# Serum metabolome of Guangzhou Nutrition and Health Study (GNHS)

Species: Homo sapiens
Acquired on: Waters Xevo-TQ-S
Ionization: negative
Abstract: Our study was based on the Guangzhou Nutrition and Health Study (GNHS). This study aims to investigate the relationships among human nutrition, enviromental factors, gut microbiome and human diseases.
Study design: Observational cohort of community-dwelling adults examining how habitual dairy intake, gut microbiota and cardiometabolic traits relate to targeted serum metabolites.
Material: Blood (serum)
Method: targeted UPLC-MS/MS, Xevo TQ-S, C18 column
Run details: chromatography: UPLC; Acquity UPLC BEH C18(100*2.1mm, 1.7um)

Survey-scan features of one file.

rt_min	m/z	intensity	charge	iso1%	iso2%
3.70	288.800	1.9e3	-	-	-
3.79	320.096	2.8e5	-	-	-
3.80	313.900	1.2e5	-	-	-
3.87	237.800	2.2e5	-	-	-
3.87	288.800	2.0e5	-	-	-
3.88	313.900	8.4e3	-	-	-
3.90	283.800	7.8e3	-	-	-
4.16	253.900	1.0e4	-	-	-
4.29	355.100	1.6e4	-	-	-
4.30	237.800	2.8e6	-	-	-
4.30	253.900	8.7e2	-	-	-
